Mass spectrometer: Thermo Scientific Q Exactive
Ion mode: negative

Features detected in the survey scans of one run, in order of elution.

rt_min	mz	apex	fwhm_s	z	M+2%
16.71	248.986	2.7e5	9	-	-
16.71	510.962	2.0e5	10	-	-
16.71	82.030	1.9e5	1	-	-
16.71	330.963	1.9e5	6	-	-
16.71	91.030	1.9e5	6	-	-
16.71	690.923	1.8e5	6	-	-
16.71	280.968	1.3e5	2	-	-
16.71	606.941	6.1e5	14	-	-
16.71	283.029	4.3e5	19	-	-
16.71	592.946	3.8e5	7	-	-
16.71	428.940	3.3e5	6	-	-
16.71	584.959	2.8e5	6	-	-
16.71	402.916	2.2e5	7	-	-
16.71	261.979	2.1e5	3	-	-
16.71	566.923	1.9e5	1	-	-
16.71	323.002	1.6e5	10	-	-
16.71	666.963	1.5e5	2	-	-
16.72	82.003	4.1e5	3	-	-
16.72	99.038	2.5e5	11	-	-
16.72	548.956	5.6e5	17	-	-
16.72	109.041	3.6e5	8	-	-
16.72	118.041	1.7e5	2	-	-
16.72	654.920	1.7e5	2	-	-
16.72	520.944	1.7e5	4	-	-
16.72	120.057	1.6e5	3	-	-
16.72	646.932	1.5e5	7	-	-
16.72	578.951	1.4e5	3	-	-
16.72	107.036	1.2e5	3	-	-
16.73	116.973	8.8e5	8	-	-
16.73	100.010	5.4e5	29	-	-
16.73	361.993	5.3e5	15	-	-
16.73	462.938	4.7e5	12	-	-
16.73	100.004	2.1e5	4	-	-
16.73	570.964	2.0e5	5	-	-
16.74	166.983	8.5e5	10	-	-
16.74	180.037	4.6e5	12	-	-
16.74	221.030	2.5e5	3	-	-
16.74	137.028	2.4e5	9	-	-
16.74	502.956	2.0e5	8	-	-
16.74	135.045	1.7e5	3	-	-
16.74	151.039	1.4e5	2	-	-
16.74	362.987	4.7e5	9	-	-
16.74	227.005	3.5e5	6	-	-
16.74	328.000	1.8e5	3	-	-
16.75	428.959	3.7e5	6	-	-
16.75	622.915	2.6e5	2	-	-
16.75	247.984	7.7e5	17	-	-
16.75	120.017	4.8e5	9	-	-
16.75	510.943	4.1e5	7	-	-
16.75	156.928	3.7e5	10	-	-
16.75	245.997	2.7e5	1	-	-
16.75	180.932	2.4e5	19	-	-
16.75	156.005	2.2e5	5	-	-
16.76	614.929	4.4e5	11	-	-
16.76	201.020	3.5e5	9	-	-
16.76	369.980	2.7e5	3	-	-
16.76	346.010	1.6e5	6	-	-
16.76	424.982	1.5e5	4	-	-
16.76	532.953	1.4e5	2	-	-
16.76	181.035	3.1e5	8	-	-
16.77	434.948	8.3e5	12	-	-
16.77	516.951	6.8e5	18	-	-
16.77	838.954	2.6e5	3	-	-
16.77	565.940	2.3e5	2	-	-
16.77	786.922	2.1e5	6	-	-
16.77	556.943	2.0e5	5	-	-
16.77	264.008	1.9e5	2	-	-
16.77	647.942	1.9e5	2	-	-
16.77	696.931	4.8e5	13	1	-
16.77	444.991	1.9e5	2	-	-
16.77	652.965	1.7e5	5	-	-
16.78	197.048	8.2e5	10	-	-
16.78	82.003	5.6e5	2	-	-
16.78	471.956	2.0e5	9	-	-
16.78	714.956	2.0e5	4	-	-
16.78	599.955	1.9e5	5	-	-
16.78	156.005	1.4e5	7	-	-
16.78	83.025	4.9e5	5	-	-
16.78	509.967	3.4e5	9	-	-
16.78	198.975	3.3e5	3	-	-
16.78	631.967	2.8e5	7	-	-
16.78	140.909	1.2e5	3	-	-
16.79	329.987	7.2e5	26	1	-
16.79	225.994	5.0e5	20	-	-
16.79	265.075	3.0e5	5	-	-
16.79	704.919	2.5e5	2	-	-
16.79	602.949	2.3e5	2	-	-
16.79	525.998	1.9e5	4	-	-
16.79	636.953	1.7e5	7	-	-
16.79	267.091	1.6e5	5	-	-
16.79	118.970	6.6e5	5	-	-
16.79	72.009	2.9e5	3	-	-
16.79	521.968	1.9e5	7	-	-
16.79	660.953	1.9e5	6	-	-
16.79	125.993	1.7e5	8	-	-
16.80	181.089	2.2e5	10	-	-
16.80	410.003	2.1e5	19	-	-
16.80	280.978	2.4e5	4	-	-
16.81	688.944	5.0e5	12	1	-
16.81	674.948	4.8e5	12	-	-
16.81	778.934	4.5e5	5	-	-
16.81	121.014	2.8e5	9	-	-
16.81	730.933	2.5e5	2	-	-
16.81	626.942	2.0e5	11	-	-
16.81	685.450	1.9e5	2	-	-
16.81	321.992	1.2e5	16	-	-
16.81	116.072	3.3e5	4	-	-
16.81	362.987	3.1e5	2	-	-
16.81	365.031	2.1e5	3	-	-
16.81	677.464	2.0e5	2	-	-
16.81	141.195	1.8e5	6	-	-
16.82	598.954	9.2e5	26	-	-
16.82	494.969	5.1e5	19	-	-
16.82	468.945	4.3e5	12	-	-
16.82	512.957	3.9e5	7	-	-
16.82	756.952	4.5e5	7	-	-
16.82	463.969	4.1e5	6	-	-
16.82	113.993	3.2e5	2	-	-
16.82	340.989	2.3e5	2	-	-
16.82	569.961	1.2e5	3	-	-
16.83	82.003	6.7e5	6	-	-
16.83	712.962	5.1e5	20	-	-
16.83	443.996	3.9e5	5	-	-
16.83	483.965	3.0e5	2	-	-
16.83	430.983	2.5e5	1	-	-
16.83	346.010	2.1e5	3	-	-
16.84	390.000	4.5e5	8	-	-
16.84	557.953	3.4e5	2	-	-
16.84	480.967	2.2e5	2	-	-
16.84	583.481	3.4e5	3	-	-
16.84	710.479	2.6e5	2	-	-
16.84	729.943	2.6e5	2	-	-
16.84	655.959	2.3e5	2	-	-
16.84	653.002	1.2e5	3	-	-
16.85	591.969	3.8e5	6	-	-
16.85	632.953	3.1e5	7	-	-
16.85	166.993	2.9e5	3	-	-
16.85	143.999	2.9e5	19	-	-
16.85	544.940	2.7e5	3	-	-
16.85	647.943	2.3e5	3	-	-
16.85	587.963	2.0e5	2	-	-
16.85	142.075	4.2e5	13	-	-
16.85	673.972	4.1e5	7	-	-
16.85	638.947	3.1e5	11	-	-
16.85	562.971	2.2e5	4	-	-
16.85	248.996	2.2e5	5	-	-
16.85	140.009	2.0e5	5	-	-
16.86	677.466	3.5e5	2	-	-
16.86	422.968	2.1e5	3	-	-
16.86	868.924	1.3e5	2	-	-
16.86	771.446	1.2e5	3	2	-
16.86	766.952	1.2e5	8	-	-
16.86	524.967	3.6e5	3	-	-
16.86	573.956	2.4e5	2	-	-
16.86	261.979	2.1e5	4	-	-
16.87	386.942	4.7e5	13	-	-
16.87	494.995	3.1e5	3	-	-
16.87	546.473	3.1e5	2	-	-
16.87	624.483	3.0e5	2	-	-
16.87	283.961	2.5e5	2	-	-
16.87	99.038	2.5e5	16	-	-
16.87	673.026	1.3e5	5	-	-
16.87	566.470	1.2e5	2	-	-
16.87	530.944	1.2e5	2	-	-
16.87	763.459	1.1e5	3	-	-
16.87	504.971	8.3e5	20	2	-
16.87	500.977	7.4e5	23	-	-
16.87	717.965	5.4e5	2	-	-
16.87	550.949	5.2e5	6	-	-
16.87	630.960	5.1e5	18	-	-
16.87	684.952	3.3e5	2	-	-
16.87	713.968	3.3e5	1	-	-
16.87	412.966	3.3e5	6	-	-
16.87	640.456	3.0e5	2	-	-
16.87	614.958	2.6e5	3	-	-
16.87	677.957	2.4e5	2	-	-
16.87	717.044	2.3e5	3	-	-
16.87	920.957	2.3e5	3	-	-
16.87	742.957	2.3e5	5	-	-
16.88	209.999	4.2e5	5	-	-
16.88	308.031	3.2e5	5	-	-
16.88	553.960	4.3e5	3	-	-
16.88	97.027	3.0e5	3	-	-
16.88	747.987	1.3e5	4	-	-
16.89	534.980	3.1e5	2	-	-
16.89	631.968	2.6e5	3	-	-
16.89	365.964	2.2e5	5	-	-
16.89	264.008	1.5e5	5	-	-
16.89	599.455	1.3e5	4	-	-
16.89	331.000	2.6e5	8	-	-
16.90	592.970	3.5e5	1	-	-
16.90	636.462	2.5e5	3	-	-
16.90	796.958	2.5e5	3	-	-
16.90	644.975	2.1e5	5	-	-
16.90	91.030	1.2e5	3	-	-
16.90	345.221	1.2e5	9	-	-
16.90	114.980	1.2e5	2	-	-
16.90	82.003	5.5e5	1	-	-
16.90	121.031	4.2e5	16	-	-
16.90	87.009	3.3e5	2	-	-
